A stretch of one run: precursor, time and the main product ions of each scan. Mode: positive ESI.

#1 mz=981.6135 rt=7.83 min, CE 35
120.0803   29
136.0753   25
147.0759   25
178.2901   13
248.1235   25
416.2137   65
702.3413   17
979.3864   14
979.4992   33
979.6113   23
979.7231   38
979.8367   33
979.9471   27
981.6113   100

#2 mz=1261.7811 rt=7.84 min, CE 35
120.0804   4
129.1018   4
140.2127   4
147.0760   4
248.1238   8
270.1446   5
398.2029   4
416.2139   21
1259.2169   4
1259.3546   4
1259.4961   4
1259.6444   4
1259.7894   4
1261.7874   100

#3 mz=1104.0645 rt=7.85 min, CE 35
120.0803   17
136.0752   16
147.0760   16
178.2926   12
248.1236   20
398.2027   12
416.2135   55
702.3399   14
1101.8046   15
1101.9414   17
1102.0476   11
1102.1864   20
1102.4398   14
1104.0605   100

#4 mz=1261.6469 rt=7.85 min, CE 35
120.0804   7
129.1019   8
140.2127   6
149.6064   8
149.6166   10
149.6267   6
248.1238   11
416.2135   29
1250.7585   7
1255.2076   6
1259.0663   6
1259.2112   6
1259.3533   10
1261.6410   100

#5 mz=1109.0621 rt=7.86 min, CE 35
120.0804   21
136.0753   17
147.0761   21
178.2835   21
178.2937   17
248.1236   22
398.2031   14
416.2137   56
1106.8027   14
1106.9316   17
1107.0609   18
1107.1853   23
1107.4360   16
1109.0596   100

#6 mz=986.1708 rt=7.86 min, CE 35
120.0804   26
129.1018   13
136.0753   22
147.0760   17
248.1239   17
416.2141   51
702.3419   14
982.1674   11
983.9484   24
984.0567   25
984.1671   22
984.2814   35
984.3972   25
986.1686   100

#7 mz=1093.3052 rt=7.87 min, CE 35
120.0803   18
136.0752   15
169.0965   9
178.2900   20
270.1443   9
288.1550   41
574.2824   8
1078.5454   8
1090.9230   23
1091.0566   18
1091.1786   16
1091.2994   16
1091.4315   9
1093.3044   100

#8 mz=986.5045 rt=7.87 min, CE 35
120.0804   82
129.1017   51
136.0754   72
149.6086   61
149.6189   59
416.2136   100
968.7575   57
982.7505   47
983.6937   74
983.8131   50
984.0546   64
984.2856   96
984.9364   63
986.5154   94

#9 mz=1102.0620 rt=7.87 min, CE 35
120.0804   24
136.0753   19
147.0760   19
178.2890   15
248.1237   26
416.2139   65
702.3419   14
1099.6840   18
1099.8099   21
1099.9366   14
1100.0615   18
1100.1858   11
1100.3109   17
1102.0608   100

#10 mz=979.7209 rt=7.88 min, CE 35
120.0804   32
136.0753   29
147.0760   28
248.1236   28
416.2139   75
417.2168   15
702.3412   21
977.6100   26
977.7195   28
977.8312   52
977.9441   37
978.0567   33
978.1666   25
979.7217   100

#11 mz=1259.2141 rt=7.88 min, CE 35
120.0807   7
129.1022   8
136.0757   6
139.9271   5
139.9429   6
139.9587   6
147.0764   6
248.1242   13
270.1449   6
398.2035   6
416.2143   29
417.2171   6
440.2141   9
1259.2087   100

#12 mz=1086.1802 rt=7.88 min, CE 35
120.0808   23
129.1022   11
136.0757   20
169.0972   13
270.1450   12
288.1557   55
440.2141   12
1083.6752   21
1083.8022   17
1083.9292   21
1084.0508   15
1084.1798   12
1084.2974   16
1086.1777   100

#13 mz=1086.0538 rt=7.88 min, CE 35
120.0804   20
136.0754   17
178.2862   14
288.1555   49
440.2141   11
1071.1724   13
1083.5533   11
1083.6742   15
1083.8044   17
1083.9285   13
1084.0526   11
1084.1743   14
1084.3054   13
1086.0538   100

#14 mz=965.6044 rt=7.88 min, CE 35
120.0805   50
136.0754   43
169.0968   20
178.2849   23
270.1448   27
288.1555   100
574.2841   23
963.3765   37
963.4894   62
963.6082   52
963.7147   46
963.8285   35
964.0518   21
965.6060   76

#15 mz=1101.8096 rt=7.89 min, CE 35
120.0803   32
136.0752   29
147.0759   28
178.2885   40
248.1236   35
398.2026   19
416.2137   100
702.3414   23
1099.6846   24
1099.8101   29
1099.9337   28
1100.0605   51
1100.1829   20
1101.8086   75

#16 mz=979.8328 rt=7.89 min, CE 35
120.0803   26
136.0752   25
147.0760   20
178.2903   22
248.1236   22
416.2137   54
702.3410   19
977.5009   23
977.6080   20
977.8325   27
977.9415   35
978.0544   28
978.1664   25
979.8317   100

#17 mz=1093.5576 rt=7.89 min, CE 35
120.0804   34
136.0753   25
178.2851   64
178.2951   17
288.1551   44
440.2131   17
1086.0397   25
1090.7969   25
1091.0540   28
1091.1797   17
1091.2980   17
1091.4327   36
1091.8112   15
1093.5526   100

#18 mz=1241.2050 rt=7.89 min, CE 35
120.0804   5
129.1019   5
136.0753   4
137.8941   4
137.9099   4
137.9258   4
137.9416   2
141.1019   3
169.0968   6
270.1447   4
288.1554   14
440.2142   5
1238.4932   3
1241.2063   100

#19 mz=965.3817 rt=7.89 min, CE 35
120.0804   54
136.0753   42
178.2835   23
270.1446   23
288.1553   100
574.2838   28
963.3802   43
963.4912   63
963.6044   55
963.7162   49
963.8261   41
965.3806   58

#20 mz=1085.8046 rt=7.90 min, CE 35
120.0803   42
129.1017   19
136.0752   33
169.0966   24
270.1443   22
288.1549   100
440.2132   19
1065.9685   19
1071.2931   25
1083.5472   22
1083.9249   38
1084.0511   32
1084.1760   19
1085.8000   95

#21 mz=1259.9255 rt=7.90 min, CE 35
120.0803   10
129.1017   10
136.0751   9
139.9423   8
147.0758   8
178.2863   20
248.1235   14
398.2027   10
416.2133   42
417.2166   8
440.2126   11
1257.3572   7
1257.6466   9
1259.9261   100

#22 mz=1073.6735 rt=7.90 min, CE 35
120.0803   21
129.1018   10
136.0752   17
187.1073   91
188.1106   9
440.2133   14
1050.1571   12
1050.2843   10
1071.0466   9
1071.1688   9
1071.2939   10
1071.5396   12
1073.6710   100

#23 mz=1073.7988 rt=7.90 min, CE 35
120.0805   24
129.1020   12
136.0754   19
178.2836   15
178.2937   11
187.1077   100
188.1113   10
440.2148   12
1071.0482   10
1071.3003   14
1071.4260   12
1071.6733   9
1073.8025   76

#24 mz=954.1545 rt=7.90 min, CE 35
120.0805   26
129.1020   10
136.0755   18
178.2822   13
178.2923   27
187.1077   100
216.0978   10
440.2149   12
952.1549   12
952.2706   11
952.3792   14
952.4894   12
952.6013   11
954.1594   33

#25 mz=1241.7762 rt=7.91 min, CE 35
120.0803   10
129.1017   11
136.0751   9
137.9256   9
141.1018   9
169.0965   13
178.2846   12
270.1440   8
288.1548   30
440.2124   14
1238.9114   8
1239.0558   10
1239.1974   9
1241.7737   100

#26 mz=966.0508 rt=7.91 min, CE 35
120.0803   44
136.0753   43
178.2847   46
270.1443   22
288.1551   100
574.2819   21
963.3770   32
963.4899   75
963.6023   33
963.7144   52
963.8255   33
963.9374   30
964.1567   24
966.0479   20

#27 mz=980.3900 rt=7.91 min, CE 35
120.0803   49
136.0753   42
147.0759   29
149.6050   31
149.6154   39
149.6253   28
248.1235   37
416.2131   100
977.7155   33
977.8305   64
977.9426   51
978.1672   21
978.5900   23
980.3927   41

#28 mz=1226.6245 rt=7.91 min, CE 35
120.0803   6
129.1018   5
136.0753   5
136.3060   4
136.3219   4
178.2891   12
187.1073   20
440.2132   5
1200.0391   4
1200.3245   5
1200.4634   4
1224.4684   4
1224.6226   5
1226.6223   100

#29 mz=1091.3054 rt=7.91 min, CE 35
120.0803   10
136.0755   5
178.2815   6
178.2912   33
288.1552   18
1064.4811   5
1066.5125   6
1076.6737   7
1088.0148   8
1088.7915   9
1088.9263   7
1089.1797   10
1089.3071   5
1091.3037   100

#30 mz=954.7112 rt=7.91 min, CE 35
120.0805   33
129.1021   11
136.0754   21
178.2897   42
187.1077   100
942.2556   12
949.4066   12
952.3701   15
952.4893   12
954.7145   14

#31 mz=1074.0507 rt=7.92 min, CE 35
120.0805   30
129.1020   17
136.0754   19
178.2833   26
178.2933   30
187.1077   100
440.2151   18
1048.2881   10
1050.2922   11
1071.2921   11
1071.4249   11
1071.5509   13
1071.6711   16
1074.0540   42

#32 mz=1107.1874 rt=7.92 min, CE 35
120.0804   21
149.6034   28
149.6134   37
149.6232   29
149.6325   15
178.2888   13
416.2132   25
965.3636   17
1043.0923   12
1103.9875   23
1104.8033   22
1104.9310   14
1105.0514   13
1107.1841   100

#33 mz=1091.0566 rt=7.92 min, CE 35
120.0804   23
136.0752   18
178.2891   20
288.1550   37
960.8210   15
1054.7225   16
1077.3151   18
1086.2361   20
1088.8068   11
1089.2975   14
1091.0520   100

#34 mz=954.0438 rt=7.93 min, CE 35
120.0803   30
129.1019   15
136.0752   25
178.2873   85
187.1074   100
440.2119   14
905.5990   14
940.9496   12
942.0287   18
952.1541   14
952.3727   22
952.4837   27
954.0379   22

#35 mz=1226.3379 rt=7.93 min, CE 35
120.0805   9
129.1018   7
136.0751   11
136.2903   6
136.3059   7
178.2864   29
187.1073   31
440.2126   11
1150.9347   6
1217.9076   8
1220.3265   7
1224.3357   9
1224.4631   8
1226.3353   100

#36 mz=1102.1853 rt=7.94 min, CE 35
120.0803   22
136.0752   18
147.0760   24
178.2876   100
248.1236   19
416.2131   53
702.3392   14
1079.9028   13
1099.8026   16
1099.9305   15
1100.1812   13
1100.3059   29
1100.4265   16
1102.1818   74

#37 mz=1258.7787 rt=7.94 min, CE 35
120.0804   35
129.1019   32
136.0753   24
139.9583   22
139.9742   23
147.0759   22
169.0966   23
248.1233   35
270.1441   26
398.2032   27
416.2133   100
417.2166   28
440.2130   38
1257.0623   26

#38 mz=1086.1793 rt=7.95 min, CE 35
120.0803   27
136.0752   18
270.1441   15
288.1549   68
1063.6868   14
1071.1699   22
1083.4231   14
1083.6675   31
1083.8010   36
1083.9283   24
1084.1782   18
1084.2981   21
1086.1763   100

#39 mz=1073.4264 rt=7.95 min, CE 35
120.0803   24
136.0753   13
178.2899   80
187.1073   77
950.7245   11
1033.3698   15
1043.6577   18
1049.9053   16
1067.4242   18
1070.0830   13
1071.1677   17
1071.2900   11
1071.7772   17
1073.4196   100

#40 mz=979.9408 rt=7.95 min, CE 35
120.0804   50
136.0752   29
178.2855   73
248.1236   32
416.2131   65
975.6382   27
977.6076   59
977.7127   45
977.8260   27
978.0494   49
978.1628   42
978.2802   30
978.3870   26
979.9437   100

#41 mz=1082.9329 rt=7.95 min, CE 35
120.0803   31
136.0751   21
147.0760   22
149.6127   17
248.1233   19
416.2130   62
702.3403   16
1080.5599   32
1080.6812   18
1080.8121   21
1080.9320   19
1081.0569   16
1081.1858   24
1082.9346   100

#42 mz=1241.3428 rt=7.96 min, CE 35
120.0803   6
129.1017   6
136.0753   6
169.0965   7
178.2903   15
288.1548   17
440.2135   8
1223.7206   6
1235.1937   5
1238.7706   5
1238.9075   8
1239.3242   5
1239.4963   5
1241.3436   100

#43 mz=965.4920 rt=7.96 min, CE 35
120.0803   60
136.0752   44
288.1549   62
948.3842   29
953.8429   22
958.5883   21
960.7346   26
963.2587   30
963.3765   100
963.6036   50
963.7087   41
963.8223   29
965.4866   67

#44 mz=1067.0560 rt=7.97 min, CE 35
120.0803   34
136.0752   27
169.0964   18
178.2911   45
270.1442   20
288.1549   80
1064.3046   18
1064.5560   34
1064.6770   37
1064.8021   49
1064.9294   26
1065.0500   20
1065.1759   26
1067.0527   100

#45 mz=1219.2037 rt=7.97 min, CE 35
120.0803   5
129.1018   4
135.4654   3
135.4814   3
135.4973   3
136.0752   4
141.1018   3
169.0966   4
178.2870   7
270.1437   4
288.1549   12
440.2131   4
1217.0605   3
1219.2019   100

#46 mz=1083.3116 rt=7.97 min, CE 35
120.0803   52
136.0751   43
147.0759   33
178.2821   38
178.2920   96
248.1233   32
416.2130   100
1039.0505   33
1075.0325   34
1080.6819   37
1080.8107   35
1081.0635   36
1081.3146   56
1083.3121   79

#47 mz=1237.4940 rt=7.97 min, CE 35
120.0803   5
129.1017   5
136.0751   5
137.4981   3
137.5299   3
147.0759   3
178.2885   11
248.1234   6
398.2026   4
416.2131   15
440.2130   4
1235.4916   3
1235.6428   4
1237.4950   100

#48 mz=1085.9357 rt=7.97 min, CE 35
120.0803   22
129.1019   13
136.0752   19
178.2866   86
288.1550   50
440.2128   12
1064.3544   13
1069.0491   13
1083.4423   17
1083.6755   27
1083.9242   24
1084.0497   26
1084.1780   16
1085.9258   100

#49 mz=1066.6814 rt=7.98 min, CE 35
120.0803   48
129.1017   21
136.0751   41
169.0964   22
178.2896   100
288.1550   98
574.2826   23
1052.1678   24
1062.4198   33
1064.5504   52
1064.6766   27
1064.8000   31
1064.9291   35
1066.6750   89

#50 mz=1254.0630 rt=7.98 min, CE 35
129.1018   6
178.2840   9
248.1235   8
416.2134   19
440.2135   6
1242.0635   34
1242.2070   60
1242.3506   93
1242.4962   100
1242.6387   93
1242.7811   61
1242.9244   47
1243.0684   31
1243.2113   13

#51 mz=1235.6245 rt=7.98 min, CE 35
136.0753   6
149.6147   7
288.1550   14
1221.7606   6
1223.6276   14
1223.7689   38
1223.9133   59
1224.0564   100
1224.2008   95
1224.3434   100
1224.4883   72
1224.6306   53
1224.7726   21
1224.9285   6

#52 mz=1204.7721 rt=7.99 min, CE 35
120.0803   9
129.1017   6
136.0751   7
138.0545   7
149.5951   7
149.6047   12
149.6152   16
149.6253   11
187.1073   22
1090.5638   6
1159.9242   6
1189.7378   6
1202.6195   9
1204.7654   100

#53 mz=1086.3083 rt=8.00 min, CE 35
120.0802   55
136.0753   36
138.0544   27
178.2882   33
288.1548   82
440.2121   28
1072.3387   40
1076.5565   34
1083.6713   30
1083.7827   32
1083.9298   31
1084.1821   56
1084.6677   46
1086.3040   100

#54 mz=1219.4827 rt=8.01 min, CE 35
120.0803   12
129.1017   7
136.0753   9
138.0546   8
169.0964   7
204.0863   6
288.1549   20
1054.6559   6
1121.3835   7
1202.6169   9
1213.5435   7
1215.0649   6
1217.0571   8
1219.4888   100

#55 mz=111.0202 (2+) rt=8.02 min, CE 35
42.0337   23
43.0177   13
55.0540   5
75.9351   7
79.4976   10
88.0040   17
88.5029   100
97.0092   5
97.5081   7
100.0108   18
115.9637   10
116.9616   40
134.9721   5
178.2860   8

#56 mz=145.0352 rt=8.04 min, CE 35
43.0177   10
60.9574   5
60.9862   34
62.9288   60
75.0258   9
78.9967   64
80.9923   8
93.0363   7
97.0072   58
99.0029   16
103.9551   7
104.0083   19
121.9657   13
122.0188   100

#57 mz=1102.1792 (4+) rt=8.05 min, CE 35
120.0803   100
129.1018   51
136.0752   61
138.0545   31
147.0760   28
178.2848   69
248.1232   30
416.2133   70
1133.4296   35
1134.5593   41
1159.1636   33
1199.7494   36
1200.1814   47
1200.4587   34

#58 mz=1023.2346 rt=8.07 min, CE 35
120.0803   42
136.0752   35
147.0760   41
178.2908   44
248.1237   45
398.2029   17
416.2137   100
417.2167   24
684.3302   16
702.3411   39
1019.9370   23
1020.5178   16
1020.6818   18
1023.2347   98

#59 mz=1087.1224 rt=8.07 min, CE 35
120.0803   43
130.0494   19
136.0752   28
147.0759   35
178.2900   54
248.1237   42
398.2030   23
416.2137   100
417.2159   19
702.3412   34
703.3441   16
1081.1241   18
1083.7406   15
1087.1294   49

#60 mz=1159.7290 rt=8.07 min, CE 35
120.0803   20
130.0495   14
136.0752   23
147.0761   29
178.2861   51
248.1236   31
398.2030   15
416.2136   100
417.2162   19
702.3412   30
1154.4485   14
1156.5931   25
1158.1964   16
1159.7279   83

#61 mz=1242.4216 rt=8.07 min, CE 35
120.0803   18
136.0753   14
138.0377   12
147.0760   25
149.6026   12
149.6127   17
149.6229   13
248.1236   39
398.2027   13
416.2137   100
417.2173   20
702.3414   29
1237.0464   13
1239.8706   13

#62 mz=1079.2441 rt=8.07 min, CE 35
120.0803   44
136.0753   34
147.0760   25
178.2904   70
248.1236   28
270.1442   19
288.1552   58
416.2132   75
702.3395   21
1072.1150   23
1074.7441   20
1075.1102   26
1077.7379   21
1079.2394   100

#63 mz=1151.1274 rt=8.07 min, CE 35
120.0803   47
136.0752   48
147.0759   33
169.0966   28
178.2835   67
178.2935   55
248.1234   37
270.1443   38
288.1548   94
416.2133   100
702.3401   26
1144.7123   26
1148.2537   35
1151.1206   77

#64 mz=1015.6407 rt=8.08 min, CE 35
120.0803   73
136.0753   66
147.0760   31
178.2908   100
248.1235   28
270.1444   25
288.1549   75
416.2134   80
556.2722   26
574.2824   23
702.3405   30
1008.7465   25
1013.0994   29
1013.5785   25

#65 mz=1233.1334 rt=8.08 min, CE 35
120.0803   25
136.0752   28
137.0212   25
137.0289   23
147.0760   26
178.2877   80
248.1234   32
270.1441   23
288.1549   98
416.2131   100
702.3400   30
1229.7040   30
1229.9817   36
1231.0327   25

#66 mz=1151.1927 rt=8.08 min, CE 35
120.0802   38
136.0751   32
147.0758   31
178.2855   100
248.1232   23
288.1548   86
416.2133   83
702.3398   27
1138.9862   28
1143.2445   27
1146.9850   22
1147.5822   26
1147.7908   22
1148.3793   24

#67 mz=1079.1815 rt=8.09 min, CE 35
120.0803   66
136.0751   49
147.0761   20
169.0964   20
178.2886   100
248.1238   29
270.1442   29
288.1550   65
416.2131   83
556.2722   19
702.3400   28
1070.2926   25
1071.0530   21
1073.4210   25

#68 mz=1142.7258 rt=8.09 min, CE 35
120.0803   29
136.0753   27
141.1018   14
178.2838   62
178.2939   43
270.1444   26
288.1550   100
574.2817   17
1135.1149   20
1139.2588   26
1139.4319   24
1140.3043   18
1140.4474   23
1140.8563   34

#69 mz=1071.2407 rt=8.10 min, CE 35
120.0803   34
136.0752   32
178.2813   16
178.2908   93
270.1443   16
288.1550   100
289.1581   21
574.2823   25
1064.1733   18
1065.8204   19
1067.3853   18
1069.1718   25
1071.2457   58

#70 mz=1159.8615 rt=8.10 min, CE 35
120.0803   26
136.0752   21
147.0759   29
178.2874   74
248.1233   35
398.2026   15
416.2131   100
417.2161   20
702.3400   30
1154.3353   15
1156.5767   16
1156.8373   20
1157.7941   22
1159.8665   52

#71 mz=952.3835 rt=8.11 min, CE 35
120.0803   42
136.0751   39
178.2861   100
288.1549   50
556.2724   16
574.2828   18
940.2091   15
945.6340   19
947.1023   15
947.3108   20
949.3676   25
949.7167   15
950.0923   22
950.5542   24

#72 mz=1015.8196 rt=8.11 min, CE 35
120.0804   86
136.0752   68
147.0760   32
149.6068   36
149.6173   43
149.6269   28
248.1237   35
270.1442   24
288.1550   78
398.2019   24
416.2134   100
574.2812   34
702.3411   33
1011.3484   37

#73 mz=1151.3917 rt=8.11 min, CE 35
120.0804   24
136.0753   18
178.2893   100
270.1443   13
288.1550   42
398.2033   11
416.2130   40
702.3425   14
1144.5870   14
1148.4685   12
1148.9805   13
1149.7158   26
1149.8589   30

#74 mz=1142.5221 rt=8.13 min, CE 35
120.0803   30
136.0751   20
149.6022   23
149.6124   37
149.6227   27
149.6324   18
169.0967   17
270.1436   16
288.1549   85
574.2830   14
1134.6677   17
1136.8562   25
1139.7898   15
1142.5223   100

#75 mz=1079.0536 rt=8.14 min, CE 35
120.0803   61
136.0752   54
147.0761   32
178.2833   74
178.2932   77
248.1236   37
270.1441   32
288.1548   100
416.2137   98
702.3398   31
1071.8008   36
1073.0361   34
1074.9741   34
1075.8356   28

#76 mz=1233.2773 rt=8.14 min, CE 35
120.0803   16
136.0753   17
137.0291   15
147.0759   17
178.2858   44
248.1236   19
270.1446   15
288.1552   59
416.2133   60
417.2159   15
702.3400   19
1228.9053   19
1229.6581   15
1233.2755   100

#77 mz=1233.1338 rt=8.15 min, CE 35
120.0804   35
136.0753   31
169.0967   20
178.2872   68
248.1235   30
270.1443   21
288.1550   91
398.2025   22
416.2133   100
702.3404   28
1224.4945   20
1229.1428   38
1229.9895   20
1230.2883   40

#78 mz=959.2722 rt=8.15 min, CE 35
120.0803   100
136.0753   82
147.0759   43
149.6060   61
149.6165   77
149.6263   49
288.1549   70
416.2130   92
702.3412   42
942.6579   47
952.5999   43
954.2951   36
956.0609   39
956.9738   35

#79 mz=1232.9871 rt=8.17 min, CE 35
120.0803   29
136.0753   22
169.0967   18
178.2905   96
248.1239   25
270.1443   32
288.1550   80
416.2133   100
702.3391   22
1208.9388   18
1226.4845   18
1227.9823   33
1228.7990   19
1229.1888   33

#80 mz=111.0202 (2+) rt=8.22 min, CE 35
42.0337   20
43.0177   7
75.9351   9
79.4976   12
88.0040   9
88.5029   100
93.9456   3
97.5082   7
100.0109   20
115.9637   6
116.9616   47
134.9722   6
178.2911   5

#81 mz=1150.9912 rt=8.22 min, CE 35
120.0804   51
136.0753   40
147.0760   38
149.6033   38
149.6136   58
149.6235   43
248.1237   44
288.1550   100
416.2133   96
702.3410   44
1144.8617   33
1145.9834   31
1147.2601   31
1147.4825   36

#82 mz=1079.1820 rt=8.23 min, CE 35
120.0803   72
136.0752   60
147.0760   34
178.2831   83
178.2930   100
248.1236   36
288.1550   96
416.2135   95
1071.4819   35
1071.6852   33
1073.7479   28
1075.2765   29
1076.4786   35
1077.4271   44

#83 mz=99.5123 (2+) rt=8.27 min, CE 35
42.0338   23
43.0177   72
44.0130   97
44.0494   25
55.0176   69
55.0540   100
56.0493   83
58.0285   65
58.0650   31
72.0442   45
72.0806   40
83.0125   25
83.0853   25
178.2884   30

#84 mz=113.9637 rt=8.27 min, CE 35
40.9871   7
41.0384   4
42.0337   15
43.0177   4
44.0493   4
58.9976   6
62.0236   11
68.0492   3
71.0289   100
80.0341   16
82.0135   8
100.0241   4

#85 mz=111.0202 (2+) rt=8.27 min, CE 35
42.0337   20
43.0177   9
55.0540   3
75.9351   8
79.4976   13
88.0040   8
88.5029   100
93.9456   4
97.0092   3
97.5082   6
100.0109   19
115.9638   5
116.9616   48
134.9721   5

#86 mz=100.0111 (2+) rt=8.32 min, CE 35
42.0337   45
43.0177   100
44.0130   67
50.7256   26
55.0177   35
55.0540   64
56.0493   61
58.0285   50
58.0650   29
72.0441   41
72.0806   38
82.0650   26
83.0125   23
178.2916   71

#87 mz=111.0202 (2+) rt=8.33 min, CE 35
42.0337   20
43.0177   7
75.9351   9
79.4976   15
88.0040   8
88.5029   100
93.9456   4
97.5081   6
100.0108   17
115.9638   5
116.9616   48
134.9720   5

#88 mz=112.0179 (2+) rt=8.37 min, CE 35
42.0337   17
75.9351   9
79.4976   15
88.5029   100
89.0046   4
93.9456   4
97.5081   6
100.0108   19
116.9616   51
134.9721   6

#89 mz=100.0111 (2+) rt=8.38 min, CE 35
43.0177   84
44.0129   100
44.0493   29
50.7253   25
55.0176   52
55.0540   82
56.0493   86
58.0285   64
58.0649   25
72.0441   55
72.0806   38
82.0649   32
83.0852   24
178.2873   50

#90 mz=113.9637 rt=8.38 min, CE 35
40.9871   9
41.0384   4
42.0337   13
43.0177   3
44.0129   3
44.0493   5
58.9976   8
62.0236   10
71.0288   100
80.0341   18
82.0135   8
100.0239   4

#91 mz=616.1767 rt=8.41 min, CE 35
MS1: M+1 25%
65.0077   16
65.9655   18
110.9141   20
184.1064   16
238.9838   16
498.1474   39
557.1633   27
565.2062   19
616.1750   100

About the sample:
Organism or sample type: Homo sapiens
Instrument: Thermo Orbitrap Fusion Lumos Tribrid
Treatment: CD19 CAR T cell therapy
Time: day 28 after CAR T infusion
Clinical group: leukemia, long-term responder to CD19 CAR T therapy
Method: reversed-phase positive
Material: bone marrow serum
This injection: sample source: Bone marrow serum
Title: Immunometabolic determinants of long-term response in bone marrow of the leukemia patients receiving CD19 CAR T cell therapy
